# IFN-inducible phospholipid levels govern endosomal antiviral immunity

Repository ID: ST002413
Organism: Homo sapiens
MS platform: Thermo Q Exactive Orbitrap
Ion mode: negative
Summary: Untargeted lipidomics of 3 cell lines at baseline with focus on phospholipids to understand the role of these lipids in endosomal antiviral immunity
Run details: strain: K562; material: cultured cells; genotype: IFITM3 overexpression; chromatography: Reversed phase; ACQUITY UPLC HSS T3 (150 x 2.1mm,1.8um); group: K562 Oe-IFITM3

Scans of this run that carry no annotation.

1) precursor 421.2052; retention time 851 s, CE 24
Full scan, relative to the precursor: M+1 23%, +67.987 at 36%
| 59.012 | 16 |
| 61.987 | 34 |
| 339.202 | 100 |
| 340.207 | 23 |

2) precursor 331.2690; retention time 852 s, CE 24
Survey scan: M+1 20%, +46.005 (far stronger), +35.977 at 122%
| 53.914 | 20 |
| 112.985 | 55 |
| 152.096 | 23 |
| 331.269 | 100 |

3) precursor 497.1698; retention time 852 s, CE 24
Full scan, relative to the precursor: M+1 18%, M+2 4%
| 61.987 | 38 |
| 92.073 | 38 |
| 171.983 | 29 |
| 497.167 | 100 |

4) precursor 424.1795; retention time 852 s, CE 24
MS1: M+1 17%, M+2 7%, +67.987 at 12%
| 53.898 | 8 |
| 61.987 | 34 |
| 92.072 | 11 |
| 92.077 | 21 |
| 219.976 | 11 |
| 233.250 | 11 |
| 338.053 | 11 |
| 339.200 | 100 |
| 340.206 | 36 |
| 424.180 | 17 |

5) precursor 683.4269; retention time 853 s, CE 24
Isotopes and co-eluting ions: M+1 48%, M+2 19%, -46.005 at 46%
| 91.018 | 15 |
| 92.073 | 30 |
| 92.078 | 21 |
| 93.016 | 12 |
| 171.169 | 16 |
| 182.185 | 15 |
| 505.323 | 100 |
| 506.323 | 26 |
| 514.624 | 19 |
| 615.520 | 15 |

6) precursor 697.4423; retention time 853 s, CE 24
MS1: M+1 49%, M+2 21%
| 83.049 | 29 |
| 92.076 | 42 |
| 287.899 | 25 |
| 316.296 | 26 |
| 505.322 | 100 |
| 637.422 | 39 |
| 673.444 | 32 |

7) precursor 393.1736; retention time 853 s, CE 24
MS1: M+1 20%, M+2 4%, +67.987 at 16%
| 59.013 | 100 |
| 60.016 | 3 |
| 61.987 | 9 |
| 311.170 | 15 |
| 325.185 | 24 |
| 326.189 | 5 |

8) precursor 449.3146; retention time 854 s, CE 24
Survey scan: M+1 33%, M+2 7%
| 61.987 | 96 |
| 62.179 | 41 |
| 66.709 | 38 |
| 92.076 | 100 |
| 201.668 | 47 |
| 280.656 | 50 |
| 423.852 | 47 |

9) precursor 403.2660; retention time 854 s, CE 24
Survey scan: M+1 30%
| 61.987 | 33 |
| 140.081 | 20 |
| 269.035 | 43 |
| 270.035 | 19 |
| 270.975 | 21 |
| 403.266 | 100 |

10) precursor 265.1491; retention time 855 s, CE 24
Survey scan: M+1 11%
| 61.987 | 30 |
| 77.078 | 7 |
| 87.972 | 8 |
| 112.985 | 17 |
| 265.148 | 100 |

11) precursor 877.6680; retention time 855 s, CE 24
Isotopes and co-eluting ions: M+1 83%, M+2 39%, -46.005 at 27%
| 61.987 | 63 |
| 115.919 | 63 |
| 116.928 | 81 |
| 139.008 | 54 |
| 146.965 | 70 |
| 300.056 | 59 |
| 352.807 | 63 |
| 503.253 | 56 |
| 579.713 | 63 |
| 699.561 | 91 |
| 741.611 | 100 |

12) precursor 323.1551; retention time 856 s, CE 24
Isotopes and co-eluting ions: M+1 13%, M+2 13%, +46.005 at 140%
| 55.910 | 19 |
| 61.987 | 34 |
| 84.879 | 18 |
| 92.075 | 31 |
| 109.995 | 18 |
| 119.947 | 20 |
| 191.057 | 22 |
| 255.233 | 35 |
| 323.155 | 100 |

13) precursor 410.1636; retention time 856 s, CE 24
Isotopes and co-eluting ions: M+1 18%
| 56.909 | 6 |
| 57.065 | 6 |
| 61.987 | 20 |
| 62.089 | 6 |
| 92.075 | 11 |
| 146.966 | 7 |
| 311.169 | 9 |
| 325.185 | 100 |
| 326.189 | 26 |
| 391.831 | 9 |

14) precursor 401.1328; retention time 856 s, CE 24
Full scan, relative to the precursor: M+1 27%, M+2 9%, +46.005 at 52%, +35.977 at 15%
| 61.987 | 27 |
| 146.965 | 27 |
| 269.035 | 100 |
| 270.035 | 24 |
| 384.256 | 16 |

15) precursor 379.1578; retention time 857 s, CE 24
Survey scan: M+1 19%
| 61.987 | 6 |
| 92.076 | 15 |
| 119.947 | 6 |
| 297.153 | 32 |
| 311.170 | 100 |
| 312.173 | 22 |

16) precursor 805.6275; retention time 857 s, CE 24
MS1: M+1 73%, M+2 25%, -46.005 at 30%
| 191.054 | 8 |
| 215.257 | 9 |
| 255.234 | 63 |
| 281.250 | 100 |
| 282.253 | 22 |
| 627.523 | 48 |
| 628.524 | 25 |
| 744.556 | 23 |
| 745.561 | 13 |
| 759.628 | 17 |
| 760.619 | 12 |

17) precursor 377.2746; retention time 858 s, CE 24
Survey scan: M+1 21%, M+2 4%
| 58.930 | 50 |
| 61.987 | 78 |
| 92.075 | 100 |
| 129.975 | 78 |
| 262.781 | 69 |
| 266.948 | 64 |

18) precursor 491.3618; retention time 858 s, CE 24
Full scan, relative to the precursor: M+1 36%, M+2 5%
| 92.073 | 67 |
| 325.185 | 91 |
| 339.204 | 100 |
| 342.853 | 55 |
| 412.482 | 59 |

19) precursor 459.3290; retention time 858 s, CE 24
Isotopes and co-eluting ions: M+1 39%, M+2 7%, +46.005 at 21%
| 51.037 | 4 |
| 88.086 | 3 |
| 146.965 | 3 |
| 164.109 | 3 |
| 244.069 | 3 |
| 249.984 | 3 |
| 276.783 | 3 |
| 322.688 | 3 |
| 356.170 | 3 |
| 459.328 | 100 |

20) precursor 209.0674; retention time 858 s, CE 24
| 59.012 | 38 |
| 61.987 | 57 |
| 76.969 | 49 |
| 89.924 | 28 |
| 90.923 | 24 |
| 107.925 | 26 |
| 117.946 | 32 |
| 119.962 | 66 |
| 127.001 | 52 |
| 163.953 | 23 |
| 164.895 | 52 |
| 191.056 | 48 |
| 207.012 | 44 |
| 209.065 | 100 |

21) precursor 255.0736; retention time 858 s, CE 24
| 92.073 | 42 |
| 92.078 | 38 |
| 106.140 | 24 |
| 253.217 | 100 |

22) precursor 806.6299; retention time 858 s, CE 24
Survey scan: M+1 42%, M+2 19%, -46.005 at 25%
| 61.987 | 16 |
| 255.234 | 76 |
| 281.248 | 81 |
| 282.252 | 23 |
| 296.097 | 17 |
| 627.521 | 100 |
| 628.524 | 61 |
| 629.531 | 24 |
| 745.555 | 17 |
| 759.616 | 39 |
| 760.618 | 36 |

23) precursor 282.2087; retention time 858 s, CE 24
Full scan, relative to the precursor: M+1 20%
| 61.987 | 43 |
| 97.016 | 31 |
| 239.202 | 47 |
| 246.874 | 22 |
| 282.208 | 100 |

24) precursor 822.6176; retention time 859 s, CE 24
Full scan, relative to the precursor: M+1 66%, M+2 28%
| 61.987 | 100 |
| 128.850 | 3 |
| 249.025 | 3 |
| 291.078 | 4 |
| 650.634 | 4 |

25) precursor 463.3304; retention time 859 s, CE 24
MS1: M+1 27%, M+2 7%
| 59.013 | 100 |
| 61.987 | 47 |
| 65.886 | 6 |
| 311.170 | 11 |

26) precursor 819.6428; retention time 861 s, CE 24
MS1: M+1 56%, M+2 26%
| 57.974 | 18 |
| 92.074 | 28 |
| 255.234 | 51 |
| 281.250 | 85 |
| 282.252 | 18 |
| 627.523 | 100 |
| 628.524 | 54 |
| 744.556 | 17 |
| 759.615 | 46 |
| 760.622 | 21 |

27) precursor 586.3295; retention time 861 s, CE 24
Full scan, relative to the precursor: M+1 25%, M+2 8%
| 61.987 | 100 |
| 118.962 | 9 |
| 146.965 | 12 |
| 192.101 | 11 |
| 421.712 | 15 |
| 528.960 | 12 |
| 576.233 | 12 |

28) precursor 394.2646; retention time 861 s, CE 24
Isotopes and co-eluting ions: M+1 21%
| 59.013 | 100 |
| 60.016 | 10 |
| 61.987 | 45 |
| 64.964 | 8 |
| 92.074 | 8 |
| 111.147 | 7 |
| 115.007 | 9 |
| 151.885 | 8 |
| 311.170 | 70 |
| 312.173 | 19 |
| 325.185 | 81 |
| 326.188 | 20 |

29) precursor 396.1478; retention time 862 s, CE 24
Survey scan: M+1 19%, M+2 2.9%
| 61.987 | 31 |
| 91.937 | 5 |
| 92.074 | 9 |
| 146.966 | 6 |
| 176.082 | 6 |
| 226.958 | 6 |
| 280.699 | 5 |
| 311.170 | 100 |
| 312.172 | 26 |
| 339.202 | 18 |
| 396.147 | 10 |

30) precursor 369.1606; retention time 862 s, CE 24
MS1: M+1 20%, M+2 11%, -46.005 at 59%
| 55.978 | 21 |
| 61.987 | 48 |
| 92.075 | 61 |
| 100.859 | 20 |
| 244.253 | 22 |
| 258.828 | 23 |
| 306.692 | 24 |
| 311.169 | 100 |
| 367.358 | 43 |

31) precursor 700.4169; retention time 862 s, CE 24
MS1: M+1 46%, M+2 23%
| 61.987 | 100 |
| 92.074 | 17 |
| 146.965 | 9 |
| 205.082 | 7 |
| 255.233 | 13 |
| 385.336 | 8 |

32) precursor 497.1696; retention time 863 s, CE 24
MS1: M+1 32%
| 56.979 | 11 |
| 60.893 | 13 |
| 61.987 | 16 |
| 92.071 | 12 |
| 92.076 | 18 |
| 146.965 | 16 |
| 171.983 | 14 |
| 398.816 | 14 |
| 417.215 | 15 |
| 497.170 | 100 |

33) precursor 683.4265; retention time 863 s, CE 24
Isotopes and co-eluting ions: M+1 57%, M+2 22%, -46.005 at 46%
| 60.955 | 12 |
| 66.089 | 12 |
| 92.073 | 26 |
| 114.136 | 14 |
| 303.860 | 16 |
| 505.322 | 100 |
| 506.323 | 29 |

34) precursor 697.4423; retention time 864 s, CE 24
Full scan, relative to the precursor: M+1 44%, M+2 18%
| 61.987 | 30 |
| 67.884 | 17 |
| 92.073 | 32 |
| 92.078 | 27 |
| 148.003 | 17 |
| 202.814 | 20 |
| 505.323 | 100 |
| 566.441 | 20 |

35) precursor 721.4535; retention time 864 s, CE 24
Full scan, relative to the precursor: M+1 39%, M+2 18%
| 83.024 | 100 |
| 92.074 | 62 |
| 146.967 | 19 |
| 162.988 | 16 |
| 183.119 | 20 |
| 216.254 | 16 |
| 359.399 | 19 |
| 441.868 | 19 |
| 511.553 | 20 |
| 537.974 | 19 |
| 686.047 | 22 |
| 718.202 | 19 |

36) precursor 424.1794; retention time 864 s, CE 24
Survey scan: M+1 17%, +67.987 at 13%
| 61.987 | 28 |
| 92.073 | 27 |
| 129.119 | 9 |
| 146.964 | 11 |
| 156.169 | 10 |
| 194.180 | 10 |
| 241.286 | 9 |
| 269.997 | 10 |
| 339.201 | 100 |
| 340.204 | 36 |
| 424.179 | 15 |

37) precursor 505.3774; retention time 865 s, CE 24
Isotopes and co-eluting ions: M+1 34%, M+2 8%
| 59.013 | 100 |
| 61.987 | 3 |
| 92.075 | 5 |
| 98.928 | 3 |
| 445.353 | 5 |
| 459.330 | 16 |
| 460.330 | 4 |

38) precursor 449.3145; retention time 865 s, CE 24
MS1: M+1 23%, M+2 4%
| 56.240 | 37 |
| 61.987 | 100 |
| 68.591 | 43 |
| 68.727 | 41 |
| 76.588 | 43 |
| 92.075 | 70 |
| 190.694 | 50 |
| 205.882 | 53 |

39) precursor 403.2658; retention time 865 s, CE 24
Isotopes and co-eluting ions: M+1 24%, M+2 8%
| 61.987 | 28 |
| 92.074 | 18 |
| 269.034 | 29 |
| 375.030 | 15 |
| 403.266 | 100 |

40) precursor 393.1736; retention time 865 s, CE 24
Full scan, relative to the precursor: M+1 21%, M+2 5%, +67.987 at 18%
| 59.013 | 100 |
| 60.016 | 3 |
| 61.987 | 10 |
| 311.170 | 16 |
| 312.172 | 5 |
| 325.185 | 26 |
| 326.189 | 4 |

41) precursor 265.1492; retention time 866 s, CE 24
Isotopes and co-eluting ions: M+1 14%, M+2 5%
| 60.068 | 8 |
| 61.987 | 28 |
| 96.959 | 18 |
| 112.985 | 15 |
| 202.915 | 10 |
| 214.968 | 9 |
| 242.205 | 10 |
| 265.147 | 100 |

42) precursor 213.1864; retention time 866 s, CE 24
| 59.012 | 29 |
| 61.987 | 91 |
| 69.094 | 10 |
| 69.889 | 9 |
| 69.955 | 12 |
| 92.076 | 14 |
| 124.958 | 15 |
| 129.975 | 15 |
| 168.989 | 29 |
| 180.033 | 21 |
| 180.859 | 13 |
| 197.992 | 32 |
| 211.063 | 11 |
| 213.186 | 100 |

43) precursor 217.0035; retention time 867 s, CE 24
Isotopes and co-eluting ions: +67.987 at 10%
| 53.045 | 10 |
| 57.974 | 11 |
| 59.013 | 64 |
| 61.987 | 100 |
| 104.966 | 10 |
| 108.901 | 12 |
| 128.953 | 10 |
| 155.884 | 13 |
| 170.887 | 34 |
| 171.885 | 67 |
| 174.992 | 25 |
| 215.010 | 45 |
| 215.051 | 16 |
| 217.003 | 14 |

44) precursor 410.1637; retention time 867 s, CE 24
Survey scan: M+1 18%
| 60.074 | 7 |
| 61.987 | 22 |
| 79.074 | 8 |
| 92.072 | 10 |
| 92.077 | 14 |
| 107.954 | 7 |
| 115.960 | 7 |
| 173.052 | 7 |
| 289.883 | 7 |
| 311.168 | 8 |
| 325.186 | 100 |
| 326.189 | 19 |
| 361.938 | 7 |
| 410.159 | 8 |

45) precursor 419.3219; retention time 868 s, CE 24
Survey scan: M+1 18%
| 59.012 | 100 |
| 92.074 | 67 |
| 224.972 | 58 |
| 282.713 | 68 |
| 410.346 | 65 |

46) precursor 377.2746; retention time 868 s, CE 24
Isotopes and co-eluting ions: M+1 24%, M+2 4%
| 61.987 | 100 |
| 81.951 | 43 |
| 92.077 | 58 |
| 129.975 | 54 |
| 143.990 | 55 |
| 304.919 | 49 |

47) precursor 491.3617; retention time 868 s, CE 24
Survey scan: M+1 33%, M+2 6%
| 61.987 | 52 |
| 74.993 | 55 |
| 81.082 | 44 |
| 82.883 | 52 |
| 92.073 | 89 |
| 201.774 | 55 |
| 311.168 | 78 |
| 325.185 | 100 |
| 331.076 | 53 |
| 337.689 | 55 |

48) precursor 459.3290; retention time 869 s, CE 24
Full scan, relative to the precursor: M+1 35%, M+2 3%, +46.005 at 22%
| 51.037 | 3 |
| 61.987 | 2 |
| 146.965 | 4 |
| 339.201 | 3 |
| 372.937 | 3 |
| 459.328 | 100 |

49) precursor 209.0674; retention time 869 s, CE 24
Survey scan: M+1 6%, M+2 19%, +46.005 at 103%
| 59.012 | 39 |
| 61.987 | 41 |
| 76.969 | 29 |
| 89.924 | 14 |
| 90.932 | 15 |
| 107.925 | 19 |
| 119.962 | 56 |
| 127.001 | 32 |
| 163.913 | 16 |
| 163.952 | 19 |
| 164.895 | 18 |
| 191.057 | 37 |
| 207.012 | 30 |
| 209.066 | 100 |

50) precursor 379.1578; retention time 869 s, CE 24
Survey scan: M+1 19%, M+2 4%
| 61.987 | 12 |
| 92.072 | 6 |
| 149.900 | 6 |
| 167.870 | 6 |
| 174.083 | 6 |
| 283.710 | 7 |
| 293.332 | 6 |
| 297.155 | 21 |
| 311.169 | 100 |
| 312.173 | 16 |
| 312.973 | 6 |
| 335.905 | 6 |

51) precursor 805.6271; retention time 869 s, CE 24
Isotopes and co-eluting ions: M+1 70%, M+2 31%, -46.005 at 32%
| 77.103 | 11 |
| 92.074 | 14 |
| 229.937 | 11 |
| 255.233 | 52 |
| 281.250 | 100 |
| 282.252 | 16 |
| 400.284 | 12 |
| 500.532 | 12 |
| 506.316 | 13 |
| 627.523 | 74 |
| 628.523 | 40 |
| 744.548 | 18 |
| 759.619 | 30 |
| 760.622 | 23 |

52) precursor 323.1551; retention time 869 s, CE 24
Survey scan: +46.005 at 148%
| 61.987 | 30 |
| 146.965 | 33 |
| 191.056 | 41 |
| 255.233 | 62 |
| 323.159 | 100 |

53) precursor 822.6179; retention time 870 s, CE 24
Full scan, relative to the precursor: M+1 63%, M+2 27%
| 61.987 | 100 |
| 63.919 | 4 |
| 119.947 | 3 |
| 537.036 | 4 |

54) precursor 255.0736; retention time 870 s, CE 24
| 55.052 | 20 |
| 61.987 | 27 |
| 89.108 | 21 |
| 92.077 | 29 |
| 214.048 | 21 |
| 253.217 | 100 |

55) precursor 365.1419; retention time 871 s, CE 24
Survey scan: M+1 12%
| 53.968 | 13 |
| 74.873 | 16 |
| 99.077 | 17 |
| 146.965 | 35 |
| 150.150 | 18 |
| 283.264 | 36 |
| 297.154 | 100 |

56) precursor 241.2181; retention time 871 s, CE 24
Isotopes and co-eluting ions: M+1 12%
| 53.989 | 4 |
| 59.013 | 24 |
| 61.987 | 46 |
| 97.016 | 6 |
| 115.920 | 5 |
| 157.096 | 4 |
| 186.130 | 5 |
| 192.853 | 5 |
| 197.154 | 7 |
| 239.202 | 8 |
| 241.218 | 100 |

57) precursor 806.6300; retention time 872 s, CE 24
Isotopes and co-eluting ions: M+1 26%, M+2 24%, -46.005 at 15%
| 241.820 | 16 |
| 255.232 | 40 |
| 280.283 | 20 |
| 281.250 | 62 |
| 282.252 | 22 |
| 627.524 | 100 |
| 628.526 | 76 |
| 629.525 | 23 |
| 759.620 | 38 |
| 766.001 | 19 |

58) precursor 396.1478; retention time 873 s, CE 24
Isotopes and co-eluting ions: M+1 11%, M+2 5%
| 56.973 | 5 |
| 61.987 | 31 |
| 92.076 | 7 |
| 258.111 | 6 |
| 311.170 | 100 |
| 312.173 | 26 |
| 326.189 | 6 |
| 339.200 | 14 |

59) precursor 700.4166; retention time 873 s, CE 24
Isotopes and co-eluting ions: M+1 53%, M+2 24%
| 61.987 | 100 |
| 70.085 | 6 |
| 92.071 | 8 |
| 92.076 | 18 |
| 208.861 | 6 |
| 233.182 | 6 |
| 255.234 | 8 |
| 281.249 | 22 |
| 506.318 | 7 |

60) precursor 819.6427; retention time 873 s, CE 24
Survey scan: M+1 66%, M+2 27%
| 57.974 | 22 |
| 73.091 | 15 |
| 150.986 | 19 |
| 226.209 | 20 |
| 255.234 | 25 |
| 281.249 | 90 |
| 282.255 | 24 |
| 568.065 | 17 |
| 627.523 | 100 |
| 628.522 | 55 |
| 744.555 | 22 |
| 759.612 | 47 |

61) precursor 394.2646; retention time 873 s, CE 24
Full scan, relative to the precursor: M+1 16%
| 59.013 | 100 |
| 60.016 | 9 |
| 60.918 | 6 |
| 61.987 | 36 |
| 64.938 | 7 |
| 141.923 | 8 |
| 146.965 | 8 |
| 311.170 | 74 |
| 312.173 | 23 |
| 325.185 | 71 |
| 326.188 | 19 |
| 327.186 | 7 |
| 327.273 | 8 |

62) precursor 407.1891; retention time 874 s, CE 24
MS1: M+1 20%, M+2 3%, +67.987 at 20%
| 72.895 | 9 |
| 92.073 | 15 |
| 325.186 | 91 |
| 326.189 | 26 |
| 339.201 | 100 |
| 340.205 | 18 |
| 395.669 | 10 |

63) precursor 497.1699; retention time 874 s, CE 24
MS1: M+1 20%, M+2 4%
| 61.987 | 26 |
| 92.076 | 24 |
| 118.022 | 12 |
| 136.041 | 14 |
| 146.965 | 22 |
| 171.983 | 30 |
| 497.170 | 100 |

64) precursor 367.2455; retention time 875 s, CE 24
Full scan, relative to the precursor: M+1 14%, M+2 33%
| 61.987 | 100 |
| 146.965 | 58 |
| 194.101 | 41 |
| 225.001 | 46 |
| 234.902 | 49 |
| 283.265 | 54 |
| 297.154 | 55 |

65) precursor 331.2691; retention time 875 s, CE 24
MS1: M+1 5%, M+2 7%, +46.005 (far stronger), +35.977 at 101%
| 58.067 | 15 |
| 112.985 | 36 |
| 122.946 | 17 |
| 229.960 | 17 |
| 282.105 | 19 |
| 331.268 | 100 |

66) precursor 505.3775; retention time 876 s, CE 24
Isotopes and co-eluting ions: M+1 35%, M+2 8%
| 59.013 | 100 |
| 61.987 | 5 |
| 92.077 | 3 |
| 339.200 | 4 |
| 425.194 | 4 |
| 445.355 | 8 |
| 459.329 | 18 |
| 460.331 | 5 |

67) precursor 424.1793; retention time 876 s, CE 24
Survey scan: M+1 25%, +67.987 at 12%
| 61.987 | 15 |
| 234.048 | 9 |
| 325.187 | 15 |
| 339.164 | 12 |
| 339.201 | 100 |
| 340.204 | 31 |

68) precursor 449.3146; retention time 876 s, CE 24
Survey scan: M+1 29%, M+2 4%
| 61.987 | 100 |
| 261.751 | 55 |
| 312.124 | 56 |
| 387.214 | 63 |

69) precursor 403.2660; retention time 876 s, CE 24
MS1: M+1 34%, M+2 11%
| 61.987 | 42 |
| 92.071 | 18 |
| 146.966 | 10 |
| 268.794 | 13 |
| 269.035 | 30 |
| 387.229 | 12 |
| 403.266 | 100 |

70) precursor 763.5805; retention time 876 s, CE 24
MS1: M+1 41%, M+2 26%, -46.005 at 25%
| 61.987 | 100 |
| 120.015 | 28 |
| 130.147 | 29 |
| 224.969 | 30 |
| 397.361 | 41 |
| 627.522 | 49 |
| 628.529 | 37 |

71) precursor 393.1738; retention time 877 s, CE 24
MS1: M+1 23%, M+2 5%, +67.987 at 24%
| 59.013 | 100 |
| 61.987 | 8 |
| 311.170 | 19 |
| 312.173 | 4 |
| 325.185 | 24 |
| 326.189 | 6 |

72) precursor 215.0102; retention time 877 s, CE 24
| 52.026 | 7 |
| 53.020 | 10 |
| 59.012 | 24 |
| 61.987 | 100 |
| 126.955 | 15 |
| 154.947 | 17 |
| 213.150 | 24 |
| 213.186 | 62 |
| 215.010 | 85 |

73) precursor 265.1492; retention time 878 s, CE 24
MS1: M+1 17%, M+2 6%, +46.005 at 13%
| 61.987 | 29 |
| 86.080 | 8 |
| 96.959 | 10 |
| 112.985 | 26 |
| 265.148 | 100 |

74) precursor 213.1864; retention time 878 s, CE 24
| 59.012 | 27 |
| 61.987 | 74 |
| 63.018 | 8 |
| 120.126 | 9 |
| 124.958 | 13 |
| 126.852 | 9 |
| 128.035 | 12 |
| 168.989 | 22 |
| 180.033 | 23 |
| 197.992 | 26 |
| 213.186 | 100 |

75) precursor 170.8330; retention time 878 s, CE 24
| 59.013 | 30 |
| 61.987 | 15 |
| 77.000 | 4 |
| 89.023 | 16 |
| 125.096 | 6 |
| 125.891 | 10 |
| 127.112 | 9 |
| 168.836 | 24 |
| 168.988 | 14 |
| 170.833 | 100 |

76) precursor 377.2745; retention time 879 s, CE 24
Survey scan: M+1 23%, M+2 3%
| 50.930 | 59 |
| 61.987 | 71 |
| 71.025 | 62 |
| 92.074 | 100 |
| 125.035 | 65 |
| 133.037 | 88 |
| 152.179 | 67 |

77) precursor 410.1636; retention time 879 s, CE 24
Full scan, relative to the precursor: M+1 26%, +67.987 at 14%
| 52.963 | 6 |
| 60.917 | 6 |
| 61.987 | 21 |
| 107.889 | 8 |
| 325.185 | 100 |
| 326.189 | 26 |
| 385.042 | 9 |

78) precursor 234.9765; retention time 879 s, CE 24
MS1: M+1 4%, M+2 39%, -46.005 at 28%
| 59.013 | 100 |
| 160.893 | 4 |
| 190.986 | 3 |
| 191.983 | 6 |
| 201.941 | 4 |
| 202.940 | 5 |
| 203.941 | 4 |
| 207.953 | 4 |
| 234.975 | 3 |

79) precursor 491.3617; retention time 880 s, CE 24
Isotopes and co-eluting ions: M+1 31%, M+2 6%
| 57.035 | 33 |
| 146.965 | 43 |
| 147.911 | 32 |
| 325.185 | 100 |
| 330.992 | 45 |
| 338.807 | 41 |
| 339.202 | 80 |

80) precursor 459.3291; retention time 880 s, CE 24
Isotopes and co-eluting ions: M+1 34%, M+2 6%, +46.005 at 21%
| 51.035 | 2 |
| 51.037 | 6 |
| 61.987 | 5 |
| 75.889 | 2 |
| 92.074 | 7 |
| 140.955 | 3 |
| 298.242 | 3 |
| 339.206 | 3 |
| 407.304 | 3 |
| 459.328 | 100 |

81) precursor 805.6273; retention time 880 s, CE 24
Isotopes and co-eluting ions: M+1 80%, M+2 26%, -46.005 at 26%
| 130.905 | 11 |
| 175.182 | 10 |
| 255.234 | 29 |
| 281.248 | 49 |
| 282.253 | 11 |
| 396.806 | 10 |
| 583.997 | 11 |
| 627.525 | 100 |
| 628.525 | 35 |
| 744.552 | 14 |
| 759.619 | 42 |

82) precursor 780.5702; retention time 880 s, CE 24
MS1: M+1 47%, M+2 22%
| 61.987 | 100 |
| 92.075 | 12 |
| 134.844 | 8 |
| 363.843 | 10 |
| 379.053 | 10 |
| 390.879 | 10 |
| 750.015 | 9 |

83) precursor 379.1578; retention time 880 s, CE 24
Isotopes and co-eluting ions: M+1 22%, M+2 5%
| 61.987 | 7 |
| 65.052 | 6 |
| 139.915 | 7 |
| 146.966 | 7 |
| 264.266 | 7 |
| 297.153 | 22 |
| 311.169 | 100 |
| 312.173 | 14 |
| 316.024 | 6 |
| 341.264 | 7 |

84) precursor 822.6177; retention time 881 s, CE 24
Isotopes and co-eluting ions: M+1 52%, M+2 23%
| 61.987 | 100 |
| 199.888 | 4 |
| 218.097 | 3 |
| 235.969 | 3 |
| 405.493 | 3 |
| 417.973 | 4 |

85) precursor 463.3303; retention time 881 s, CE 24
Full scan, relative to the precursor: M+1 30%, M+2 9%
| 59.013 | 100 |
| 61.987 | 61 |
| 61.990 | 9 |
| 73.053 | 8 |
| 146.965 | 16 |
| 147.131 | 9 |
| 289.085 | 11 |
| 311.169 | 16 |
| 352.337 | 10 |

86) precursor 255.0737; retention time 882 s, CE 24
| 61.987 | 36 |
| 92.075 | 46 |
| 102.956 | 35 |
| 196.168 | 44 |
| 253.217 | 100 |

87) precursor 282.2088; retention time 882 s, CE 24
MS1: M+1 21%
| 61.987 | 53 |
| 92.072 | 34 |
| 92.077 | 23 |
| 96.133 | 21 |
| 97.016 | 38 |
| 122.967 | 21 |
| 150.911 | 20 |
| 192.141 | 20 |
| 239.118 | 22 |
| 282.209 | 100 |

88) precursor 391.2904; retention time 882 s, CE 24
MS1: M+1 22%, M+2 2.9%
| 59.013 | 100 |

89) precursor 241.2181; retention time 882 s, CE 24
| 56.035 | 4 |
| 59.012 | 33 |
| 61.987 | 50 |
| 84.905 | 5 |
| 97.016 | 5 |
| 222.152 | 7 |
| 241.218 | 100 |

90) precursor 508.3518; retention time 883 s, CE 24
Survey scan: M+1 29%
| 59.013 | 69 |
| 61.987 | 100 |
| 92.074 | 22 |
| 98.929 | 9 |
| 146.965 | 15 |
| 189.002 | 10 |
| 292.299 | 11 |
| 339.201 | 14 |
| 457.349 | 12 |

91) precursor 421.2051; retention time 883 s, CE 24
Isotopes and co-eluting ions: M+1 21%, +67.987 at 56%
| 61.987 | 37 |
| 89.023 | 22 |
| 92.076 | 19 |
| 93.008 | 15 |
| 156.963 | 16 |
| 228.035 | 18 |
| 339.201 | 100 |
| 340.205 | 31 |
